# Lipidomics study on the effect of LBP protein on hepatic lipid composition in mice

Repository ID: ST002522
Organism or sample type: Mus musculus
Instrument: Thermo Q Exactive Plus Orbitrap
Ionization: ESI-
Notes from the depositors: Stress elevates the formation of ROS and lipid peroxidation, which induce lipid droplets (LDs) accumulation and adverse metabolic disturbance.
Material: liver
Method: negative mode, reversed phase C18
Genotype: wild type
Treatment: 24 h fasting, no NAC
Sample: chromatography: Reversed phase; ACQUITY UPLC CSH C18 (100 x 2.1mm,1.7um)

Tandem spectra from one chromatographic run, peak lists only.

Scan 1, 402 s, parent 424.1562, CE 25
m/z (Th)     Abund
-------------------------
82.9929      45
99.9246      100
115.9192     97
219.2033     43
379.1577     87

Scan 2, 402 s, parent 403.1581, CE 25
m/z (Th)     Abund
-------------------------
99.9246      62
115.9193     54
116.9283     40
228.0529     65
301.2350     33
403.1563     100

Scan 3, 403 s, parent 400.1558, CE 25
m/z (Th)     Abund
-------------------------
144.9002     40
145.9194     33
227.7657     56
227.7864     48
301.2144     61
339.0786     35
355.1577     100

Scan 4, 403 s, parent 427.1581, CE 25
m/z (Th)     Abund
-------------------------
93.0389      29
99.9247      100
110.9345     40
115.9193     91
197.0623     31
301.2236     39
427.1555     73

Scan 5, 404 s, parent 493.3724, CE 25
m/z (Th)     Abund
-------------------------
80.9703      2
94.0711      2
155.8698     2
301.2220     8
447.2376     7
462.1242     3
464.9886     3
465.2485     7
493.3718     100

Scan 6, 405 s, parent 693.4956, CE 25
m/z (Th)     Abund
-------------------------
139.9974     30
272.8610     37
279.2339     47
301.2307     100
526.0357     33
620.3901     37

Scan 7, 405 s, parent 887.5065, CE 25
m/z (Th)     Abund
-------------------------
113.9036     7
115.9200     7
177.9113     8
215.1159     7
275.1081     7
279.2329     100
281.2478     11
285.2597     15
301.2024     14
301.2419     17
327.2328     15
329.2479     72
514.4393     8
593.3487     7
819.5182     98

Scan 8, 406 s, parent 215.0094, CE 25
m/z (Th)     Abund
-------------------------
214.9597     1
215.0092     100
215.0484     1
215.0578     1
215.1272     1

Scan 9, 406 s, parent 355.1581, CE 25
m/z (Th)     Abund
-------------------------
99.9247      7
110.9454     3
115.9198     5
116.9277     25
210.1476     3
355.1582     100

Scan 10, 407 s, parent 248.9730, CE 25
m/z (Th)     Abund
-------------------------
112.9846     4
154.9724     1
248.9729     100

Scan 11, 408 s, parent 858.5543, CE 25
m/z (Th)     Abund
-------------------------
75.0365      10
79.9765      10
89.9318      11
116.9432     10
152.9948     16
208.2064     10
241.0117     12
244.2146     9
255.2333     100
273.2235     16
279.2332     17
301.2232     12
317.2129     45
384.0945     11
480.3104     47

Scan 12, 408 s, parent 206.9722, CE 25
m/z (Th)     Abund
-------------------------
113.0657     3
118.9921     12
121.0281     4
135.0802     4
139.0063     3
140.1482     3
162.9822     100
163.0753     9
163.1120     6
163.1703     3
164.8940     5
168.0533     3
206.9729     48

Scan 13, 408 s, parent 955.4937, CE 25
m/z (Th)     Abund
-------------------------
227.1611     22
279.2319     12
281.2484     90
283.2426     21
301.2351     10
327.2332     51
819.5186     100
888.2976     8

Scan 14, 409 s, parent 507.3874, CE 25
m/z (Th)     Abund
-------------------------
282.2526     7
301.2126     8
301.2463     3
507.3881     100

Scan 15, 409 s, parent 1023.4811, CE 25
m/z (Th)     Abund
-------------------------
116.0675     5
144.9106     6
162.1195     6
281.2484     53
283.2420     9
301.2003     11
301.2359     13
327.2343     34
660.3578     7
819.5179     100

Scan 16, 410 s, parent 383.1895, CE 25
m/z (Th)     Abund
-------------------------
99.9247      15
102.8489     7
114.1046     7
116.9273     15
301.2075     15
301.2418     7
383.1888     100

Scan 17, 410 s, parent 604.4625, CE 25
m/z (Th)     Abund
-------------------------
103.1180     6
117.8489     6
153.0595     6
190.9016     7
468.8436     6
512.6249     7
604.4623     100

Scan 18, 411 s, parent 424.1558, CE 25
m/z (Th)     Abund
-------------------------
99.9244      60
102.1404     28
103.0158     26
115.9195     41
144.9026     29
301.2191     100
333.0763     30
337.3689     28
379.1583     43

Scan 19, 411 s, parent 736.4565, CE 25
m/z (Th)     Abund
-------------------------
255.2333     91
267.7018     25
301.1808     100
417.4255     29
452.2837     28
736.4671     99

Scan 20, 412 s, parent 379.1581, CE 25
m/z (Th)     Abund
-------------------------
99.9248      21
101.1003     4
115.9194     10
116.9279     26
174.9551     45
242.9423     6
379.1574     100

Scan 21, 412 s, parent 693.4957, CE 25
m/z (Th)     Abund
-------------------------
110.9425     42
129.9885     35
168.0525     41
208.8582     32
301.2206     100
465.4908     35
610.3307     35
653.2442     36

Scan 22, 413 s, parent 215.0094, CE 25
m/z (Th)     Abund
-------------------------
214.9596     1
215.0093     100
215.0482     1
215.0574     1
215.1277     1

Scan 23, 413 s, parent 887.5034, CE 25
m/z (Th)     Abund
-------------------------
91.0571      6
152.9950     3
229.1958     3
279.2338     4
281.2483     100
283.2412     18
317.2151     3
327.2328     59
329.2450     4
393.4546     3
604.1799     3
712.8511     3
775.9786     4
819.5194     96
827.5649     4

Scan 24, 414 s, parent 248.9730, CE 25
m/z (Th)     Abund
-------------------------
112.9846     4
154.9730     1
248.9729     100

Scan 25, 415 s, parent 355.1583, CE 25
m/z (Th)     Abund
-------------------------
99.9243      7
115.9196     7
116.9273     20
144.8936     5
355.1581     100

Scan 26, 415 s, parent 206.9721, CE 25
m/z (Th)     Abund
-------------------------
118.9918     14
121.0284     5
139.0061     3
162.8920     3
162.9822     100
163.0038     3
163.0758     5
163.1121     6
164.8954     7
206.9725     55

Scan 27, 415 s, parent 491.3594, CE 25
m/z (Th)     Abund
-------------------------
85.5617      46
93.1582      47
110.9421     59
150.8881     46
309.3969     55
491.3586     100

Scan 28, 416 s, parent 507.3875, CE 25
m/z (Th)     Abund
-------------------------
126.8443     1
126.8533     1
144.8966     1
165.0364     1
229.2310     1
282.2520     1
301.2329     1
507.3874     100

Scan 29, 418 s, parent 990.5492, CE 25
m/z (Th)     Abund
-------------------------
112.9846     100
117.0587     5
128.1505     6
301.2340     12
486.7479     7
617.0741     6

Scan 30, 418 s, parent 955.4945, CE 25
m/z (Th)     Abund
-------------------------
95.9446      14
165.9227     15
181.9228     14
224.1200     15
281.2484     65
301.2028     31
301.2419     31
324.3247     14
327.2328     54
394.9781     14
634.4240     14
656.8730     17
716.2560     14
819.5156     100
912.8880     17

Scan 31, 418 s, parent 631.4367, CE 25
m/z (Th)     Abund
-------------------------
269.2942     47
277.1218     100
441.1720     52
584.2078     55

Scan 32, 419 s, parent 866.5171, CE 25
m/z (Th)     Abund
-------------------------
112.9846     100
119.8662     5
145.8226     5
232.2759     5
255.2323     19
301.2292     8
343.2290     15
480.3058     10
806.5446     32

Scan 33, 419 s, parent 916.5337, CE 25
m/z (Th)     Abund
-------------------------
112.9847     100
301.2175     10
303.2350     5
580.0751     4
747.7263     4
867.5314     4

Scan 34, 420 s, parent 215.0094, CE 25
m/z (Th)     Abund
-------------------------
214.9597     1
215.0094     100
215.0484     1
215.0574     1
215.1281     1

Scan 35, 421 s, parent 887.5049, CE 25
m/z (Th)     Abund
-------------------------
110.9415     13
200.0383     11
281.2480     76
283.2416     15
301.2148     37
327.2326     64
406.0540     13
720.2297     17
819.5184     100

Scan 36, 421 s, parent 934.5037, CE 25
m/z (Th)     Abund
-------------------------
112.9845     100
154.1341     9
274.7596     8
385.9603     9
402.8790     9
516.2310     9
795.9294     10

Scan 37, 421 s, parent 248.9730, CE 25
m/z (Th)     Abund
-------------------------
112.9847     3
154.9732     1
248.9729     100

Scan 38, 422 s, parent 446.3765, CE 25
m/z (Th)     Abund
-------------------------
110.9439     1
174.9549     2
231.0618     1
242.0228     1
446.3768     100

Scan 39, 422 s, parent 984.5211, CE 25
m/z (Th)     Abund
-------------------------
112.9846     100
188.1272     6
197.2381     6
215.8593     6
228.9019     7
309.8000     7
605.5291     7
712.6296     6

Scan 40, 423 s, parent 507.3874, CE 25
m/z (Th)     Abund
-------------------------
126.8442     1
126.8531     1
145.0821     1
301.2100     2
507.3876     100

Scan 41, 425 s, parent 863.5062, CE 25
m/z (Th)     Abund
-------------------------
110.9416     5
152.9950     5
160.9079     4
259.2418     5
281.2487     98
301.2153     10
303.2328     89
423.3202     4
740.0776     5
795.5164     100
795.6824     4

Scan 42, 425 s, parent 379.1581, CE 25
m/z (Th)     Abund
-------------------------
99.9248      19
115.9198     11
116.9274     31
144.9061     6
168.0550     6
174.9558     42
375.1279     9
379.1578     100

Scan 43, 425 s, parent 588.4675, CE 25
m/z (Th)     Abund
-------------------------
82.0819      1
144.9002     1
147.1136     1
255.2309     1
271.8798     1
301.2234     1
303.2328     4
528.3061     2
588.4672     100

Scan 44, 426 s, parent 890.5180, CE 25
m/z (Th)     Abund
-------------------------
105.9360     3
112.9846     100
217.9930     3
279.2325     11
280.2353     8
301.2302     11
306.0684     4
330.7108     3
331.2654     7
332.2696     7
456.6944     3
628.0942     3
822.5339     14

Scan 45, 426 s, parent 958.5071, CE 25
m/z (Th)     Abund
-------------------------
112.9846     100
180.9725     8
226.1526     5
226.7797     14
251.9767     5
301.2126     12
316.8204     5
332.6512     5
772.6404     6
822.5333     9
857.7074     5

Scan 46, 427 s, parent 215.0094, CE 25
m/z (Th)     Abund
-------------------------
214.9599     1
215.0094     100
215.0482     1
215.0573     1
215.1270     1

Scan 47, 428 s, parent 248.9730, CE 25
m/z (Th)     Abund
-------------------------
112.9845     2
226.7460     1
248.9729     100

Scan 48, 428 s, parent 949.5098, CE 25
m/z (Th)     Abund
-------------------------
97.9463      4
146.9034     2
152.9949     5
223.0009     3
241.0113     10
255.2326     11
262.0890     3
283.2457     5
327.2321     9
391.2279     8
423.0691     2
553.2801     8
881.5198     100

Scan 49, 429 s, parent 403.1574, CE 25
m/z (Th)     Abund
-------------------------
99.9246      85
115.9193     64
216.7608     38
301.2259     85
329.7202     44
394.4048     41
403.1604     100

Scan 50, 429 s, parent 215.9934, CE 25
m/z (Th)     Abund
-------------------------
144.0087     2
215.9930     100

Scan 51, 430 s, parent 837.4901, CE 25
m/z (Th)     Abund
-------------------------
152.9951     5
279.2329     100
415.2264     3
489.2647     3
507.2742     4
769.5036     87

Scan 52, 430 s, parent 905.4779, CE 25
m/z (Th)     Abund
-------------------------
152.9949     8
185.8071     3
279.2329     76
301.2336     9
489.2623     3
498.0546     3
507.2762     6
769.5038     100
898.6984     3

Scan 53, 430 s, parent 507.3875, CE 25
m/z (Th)     Abund
-------------------------
131.9862     5
133.9407     5
191.8225     4
249.2302     5
507.3872     100

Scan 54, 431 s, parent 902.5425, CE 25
m/z (Th)     Abund
-------------------------
78.9578      8
152.9951     23
229.0145     7
241.0126     5
255.2330     55
280.7670     4
283.2414     8
301.2327     4
307.0367     3
327.2325     23
391.2258     50
408.1950     5
409.2358     13
463.2241     8
719.4656     67
816.5222     7
823.6331     4
834.5140     6
842.5159     11
859.5369     11
885.5085     9
902.5450     100

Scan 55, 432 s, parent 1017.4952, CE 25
m/z (Th)     Abund
-------------------------
241.0130     12
255.2327     7
347.9061     7
390.7381     8
483.7808     8
553.2780     12
720.1376     8
881.5213     100

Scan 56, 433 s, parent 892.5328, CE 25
m/z (Th)     Abund
-------------------------
112.9848     100
279.2339     3
301.2243     3
764.5233     3

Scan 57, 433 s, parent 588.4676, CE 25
m/z (Th)     Abund
-------------------------
111.0052     2
227.2321     5
301.2189     2
303.2332     5
386.4240     2
588.4677     100

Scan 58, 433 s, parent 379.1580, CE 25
m/z (Th)     Abund
-------------------------
99.9248      18
115.9199     10
116.9276     20
163.1814     7
168.0510     8
174.9555     9
301.2073     9
301.2389     9
335.1712     8
375.1275     8
379.1575     100

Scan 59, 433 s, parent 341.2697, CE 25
m/z (Th)     Abund
-------------------------
75.0076      100
97.9352      20
239.0415     32
262.0505     20
281.0885     42
283.2639     39
297.2441     58
298.3384     22

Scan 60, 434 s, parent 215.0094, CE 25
m/z (Th)     Abund
-------------------------
214.9604     1
215.0094     100
215.0480     1
215.0587     1
215.1279     1
